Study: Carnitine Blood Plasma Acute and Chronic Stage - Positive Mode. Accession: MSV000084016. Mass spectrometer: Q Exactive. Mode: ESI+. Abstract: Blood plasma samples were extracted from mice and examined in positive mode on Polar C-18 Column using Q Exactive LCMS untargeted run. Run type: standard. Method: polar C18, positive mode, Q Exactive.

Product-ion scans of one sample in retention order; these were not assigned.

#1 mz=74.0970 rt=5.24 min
strong	74.0970
weak	56.0502, 57.0342, 57.0706

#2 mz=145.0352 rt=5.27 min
strong	122.0193, 121.9663
weak	145.0352, 62.9297, 97.0080, 78.9976, 104.0089, 140.0297, 103.9558

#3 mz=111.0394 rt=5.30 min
strong	88.0047, 97.0099
weak	78.9992, 106.0149

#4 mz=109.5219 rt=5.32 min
strong	87.0044
weak	98.0139, 74.9982, 77.9992, 96.0095, 71.9407, 72.9377

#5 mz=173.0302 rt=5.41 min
strong	122.0193, 150.0141, 132.0036, 99.0036
weak	173.0299, 145.0352, 149.9784, 148.9770, 130.9665, 131.9682, 107.9506, 89.9403, 104.0089, 72.9376

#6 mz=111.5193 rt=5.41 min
strong	88.0047, 97.0099, 89.0023, 98.0076

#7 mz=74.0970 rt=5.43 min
strong	74.0970
weak	56.0502, 57.0342, 57.0706

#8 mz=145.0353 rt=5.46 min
strong	122.0193, 121.9663
weak	145.0352, 62.9297, 97.0080, 78.9975, 103.9558, 140.0298

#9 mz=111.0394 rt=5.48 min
strong	88.0047, 97.0099
weak	78.9993

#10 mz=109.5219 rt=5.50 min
strong	87.0044
weak	98.0139, 74.9981, 77.9992, 96.0096, 71.9407

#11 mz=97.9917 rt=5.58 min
strong	56.9655
weak	70.0657

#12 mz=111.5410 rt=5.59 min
strong	88.0047, 89.0023, 97.0099, 98.0076
weak	78.9993

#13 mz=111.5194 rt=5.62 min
strong	88.0047, 89.0024, 97.0099, 98.0076
weak	78.9993

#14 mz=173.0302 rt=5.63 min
strong	122.0193, 150.0141, 132.0036, 99.0036
weak	173.0299, 145.0353, 149.9788, 131.9682, 148.9769, 130.9664, 107.9508, 89.9403, 125.9611, 104.0088

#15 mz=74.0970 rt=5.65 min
strong	74.0970
weak	56.0502, 57.0342, 57.0706

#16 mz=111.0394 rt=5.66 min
strong	88.0047, 97.0099
weak	78.9994

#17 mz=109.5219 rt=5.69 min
strong	87.0044
weak	98.0139, 77.9992, 74.9982, 96.0095, 72.9376, 71.9409

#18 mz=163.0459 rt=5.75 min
strong	140.0298, 163.0457, 139.9821
weak	116.9664, 121.9569, 80.9456, 122.0193, 138.0342, 84.9602, 80.9307

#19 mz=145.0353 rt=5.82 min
strong	122.0194, 121.9663
weak	62.9297, 145.0352, 97.0080, 103.9558, 78.9977, 140.0299, 104.0089

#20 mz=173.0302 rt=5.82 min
strong	122.0194, 150.0142, 132.0037, 99.0037
weak	173.0299, 145.0353, 149.9798, 131.9680, 130.9665, 148.9771, 107.9508, 89.9403, 125.9612, 104.0091

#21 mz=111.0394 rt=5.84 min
strong	88.0047, 97.0099
weak	78.9992

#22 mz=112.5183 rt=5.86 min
strong	89.0024, 98.0076
weak	90.0011, 99.0063, 101.0114, 69.0341

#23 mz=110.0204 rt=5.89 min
strong	87.0044
weak	96.0097, 77.9993, 98.0140, 110.0201, 74.9983

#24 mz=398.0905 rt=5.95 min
strong	316.0850, 398.0905, 334.0955
weak	298.0741, 339.1011, 292.0850, 276.0901, 370.0597, 274.0746, 328.0841

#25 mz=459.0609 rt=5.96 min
strong	313.1303
weak	241.1094, 240.1016, 285.0995, 213.1146, 268.0963, 312.1227, 212.1068

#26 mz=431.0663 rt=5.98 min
strong	313.1303, 431.0657, 241.1094
weak	240.1016, 213.1146, 268.0965, 285.0999, 312.1222, 212.1068

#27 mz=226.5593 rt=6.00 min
strong	116.9720, 131.9953, 57.9355, 141.9798
weak	139.9879, 212.1067, 215.0515, 115.9643, 184.1118, 98.9616, 161.9693, 113.9641, 113.9849, 213.1138

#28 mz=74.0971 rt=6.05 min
strong	74.0970
weak	56.0502, 57.0342, 57.0706

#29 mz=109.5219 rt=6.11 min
strong	87.0045
weak	98.0139, 77.9993, 96.0096, 74.9981, 71.9407

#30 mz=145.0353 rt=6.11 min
strong	122.0194, 121.9663, 62.9298
weak	145.0352, 97.0080, 103.9558, 78.9976, 140.0298

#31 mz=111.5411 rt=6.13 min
strong	88.0047, 89.0024, 97.0099, 98.0076
weak	100.0111, 69.9498, 106.0154, 107.0127

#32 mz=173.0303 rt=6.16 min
strong	122.0193, 150.0141, 132.0035, 99.0036
weak	173.0298, 145.0352, 149.9790, 148.9769, 130.9665, 131.9685, 107.9507, 89.9403, 104.0089, 125.9611

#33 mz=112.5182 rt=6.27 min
strong	89.0024, 98.0076
weak	90.0011, 99.0062, 101.0112, 69.0341, 79.9970

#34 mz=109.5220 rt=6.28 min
strong	87.0045
weak	98.0140, 77.9993, 96.0097, 74.9982, 71.9408

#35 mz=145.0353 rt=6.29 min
strong	122.0194, 121.9663, 62.9298
weak	145.0353, 97.0080, 103.9559, 78.9976, 140.0299, 104.0089

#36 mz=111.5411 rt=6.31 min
strong	88.0047, 89.0024, 97.0099, 98.0076
weak	100.0123, 78.9994

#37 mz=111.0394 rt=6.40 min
strong	88.0047, 97.0099

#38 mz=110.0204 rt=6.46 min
strong	87.0044
weak	96.0096, 77.9992, 98.0140, 110.0201

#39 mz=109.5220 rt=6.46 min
strong	87.0044
weak	98.0139, 77.9992, 96.0095, 74.9981, 71.9407, 72.9377

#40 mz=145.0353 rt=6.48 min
strong	122.0193, 121.9663, 62.9297
weak	145.0352, 103.9559, 97.0080, 140.0296, 78.9975, 104.0090

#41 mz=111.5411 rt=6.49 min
strong	88.0047, 89.0024, 97.0099, 98.0076
weak	100.0111, 79.9971

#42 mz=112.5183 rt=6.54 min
strong	89.0024, 98.0076, 90.0011
weak	99.0062, 101.0112, 69.0341, 79.9969, 70.0294

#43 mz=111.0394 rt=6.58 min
strong	88.0047, 97.0099
weak	78.9993

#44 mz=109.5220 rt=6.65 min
strong	87.0045
weak	98.0140, 77.9993, 96.0096, 74.9982, 71.9409

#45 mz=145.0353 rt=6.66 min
strong	121.9663, 122.0193, 62.9297
weak	145.0351, 103.9558, 97.0078, 140.0296

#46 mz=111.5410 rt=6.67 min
strong	89.0023, 88.0047, 98.0076, 97.0099
weak	100.0123, 107.0130, 78.9995

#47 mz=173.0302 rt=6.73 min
strong	122.0193, 150.0141, 132.0036, 99.0036, 173.0298
weak	145.0351, 149.9786, 148.9767, 131.9681, 130.9666, 107.9508, 104.0087, 89.9405, 80.9931

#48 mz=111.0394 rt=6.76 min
strong	88.0047, 97.0099

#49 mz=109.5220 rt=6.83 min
strong	87.0044, 98.0140
weak	77.9993, 96.0096, 74.9981, 84.0033, 72.9376, 71.9407, 86.0067

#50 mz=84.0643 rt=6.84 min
strong	56.0502

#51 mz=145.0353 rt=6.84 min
strong	121.9664, 122.0194, 62.9298
weak	145.0352, 103.9559, 97.0081, 140.0299

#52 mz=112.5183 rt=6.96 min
strong	89.0023, 98.0076, 90.0011
weak	99.0063, 101.0113, 69.0341, 79.9969

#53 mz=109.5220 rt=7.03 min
strong	87.0044
weak	98.0139, 96.0094, 77.9993, 74.9981, 69.0454, 86.0067, 89.0085

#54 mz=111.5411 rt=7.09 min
strong	88.0046, 89.0023, 98.0076, 97.0099
weak	100.0111

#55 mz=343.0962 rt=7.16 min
strong	297.0638, 253.0745, 56.9655, 279.0533, 271.0853, 149.0485, 302.0686, 320.0786, 197.0123
weak	240.2321, 131.0383, 276.0902, 235.0638, 129.0221

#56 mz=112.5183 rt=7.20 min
strong	89.0024, 98.0076
weak	90.0010, 99.0063, 101.0114, 69.0341, 79.9969, 70.0293

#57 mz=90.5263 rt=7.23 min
strong	72.0814, 65.0392
weak	78.9124, 70.0717

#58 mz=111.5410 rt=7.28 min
strong	89.0024, 88.0047, 98.0076, 97.0099
weak	100.0111, 106.0151

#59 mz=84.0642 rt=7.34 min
strong	56.0502

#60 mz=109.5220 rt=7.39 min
strong	87.0044, 98.0139
weak	96.0096, 77.9992, 74.9981, 89.0085, 71.9409, 69.0452, 72.9377, 86.0066

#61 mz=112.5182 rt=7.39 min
strong	89.0023, 98.0076, 90.0011
weak	99.0063, 101.0115, 69.0341, 79.9969

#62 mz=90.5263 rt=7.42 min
strong	72.0813
weak	71.6586, 54.6496, 65.0392, 55.5170

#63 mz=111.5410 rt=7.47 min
strong	88.0047, 89.0024, 97.0099, 98.0076
weak	100.0111, 78.9995, 107.0129

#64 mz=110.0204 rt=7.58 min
strong	87.0044
weak	98.0139, 96.0096, 77.9992, 110.0204, 69.0453, 74.9980

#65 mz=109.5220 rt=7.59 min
strong	87.0044, 98.0139
weak	77.9992, 96.0097, 74.9981, 69.0454, 65.9928, 71.9408, 72.9377

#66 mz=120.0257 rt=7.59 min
strong	102.0917
weak	92.0500, 78.9312, 74.0604

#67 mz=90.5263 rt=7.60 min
strong	72.0813
weak	65.0392, 54.8934, 72.0446

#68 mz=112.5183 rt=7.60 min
strong	89.0024, 98.0076
weak	90.0011, 99.0063, 101.0113, 69.0341, 79.9970, 70.0294

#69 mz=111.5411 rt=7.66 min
strong	88.0047, 89.0024, 97.0099, 98.0076
weak	100.0111, 79.9971, 57.9356

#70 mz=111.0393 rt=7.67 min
strong	88.0047, 97.0099

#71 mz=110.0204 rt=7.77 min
strong	87.0044
weak	77.9993, 96.0096, 98.0139, 110.0202, 69.0453, 74.9981, 72.9376

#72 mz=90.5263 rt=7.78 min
strong	72.0813, 70.9042
weak	65.0392, 70.9004

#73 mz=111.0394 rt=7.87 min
strong	88.0047, 97.0099
weak	78.9993

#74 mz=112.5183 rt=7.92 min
strong	89.0023, 98.0076
weak	90.0011, 99.0063, 101.0112, 69.0341

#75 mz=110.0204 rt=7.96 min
strong	87.0044
weak	77.9993, 98.0139, 110.0200, 96.0095, 69.0453, 74.9981

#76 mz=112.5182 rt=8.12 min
strong	89.0024, 98.0076, 90.0012
weak	99.0062, 101.0114, 69.0341, 79.9970

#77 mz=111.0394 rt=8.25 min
strong	88.0047, 97.0099
weak	78.9993

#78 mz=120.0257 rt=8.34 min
strong	102.0917
weak	92.0500, 59.0736, 62.9282

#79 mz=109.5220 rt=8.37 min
strong	87.0045, 98.0140
weak	77.9993, 96.0096, 69.0454, 74.9981, 71.9409

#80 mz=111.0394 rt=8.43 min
strong	88.0047, 97.0099
weak	78.9993, 100.0110

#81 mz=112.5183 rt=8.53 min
strong	89.0024, 98.0076
weak	90.0011, 99.0063, 101.0113, 69.0341, 79.9971

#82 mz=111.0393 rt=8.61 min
strong	88.0047, 97.0099
weak	106.0151

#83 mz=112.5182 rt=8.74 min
strong	89.0024, 98.0077
weak	90.0011, 99.0065, 69.0343, 101.0109, 79.9972, 59.9309

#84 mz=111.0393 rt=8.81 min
strong	88.0047, 97.0099

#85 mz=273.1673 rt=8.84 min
strong	273.1670
weak	255.2505, 155.9741, 173.9989

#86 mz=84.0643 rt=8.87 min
strong	56.0502, 57.0536

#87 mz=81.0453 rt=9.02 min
strong	54.0346, 81.0452
weak	79.0547, 53.0393

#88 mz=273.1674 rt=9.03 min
strong	273.1669
weak	255.2486, 155.9749, 106.9398, 232.9631

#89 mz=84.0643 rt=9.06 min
strong	56.0502, 84.0640, 57.0535

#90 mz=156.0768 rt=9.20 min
strong	156.0791, 110.0715, 58.0658, 69.0454
weak	114.0663, 98.0969, 56.0501, 70.0656, 84.0810, 59.0611, 138.0665, 83.0495, 55.0548, 105.0735

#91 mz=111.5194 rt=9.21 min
strong	88.0047, 89.0024, 97.0099, 98.0076
weak	100.0121
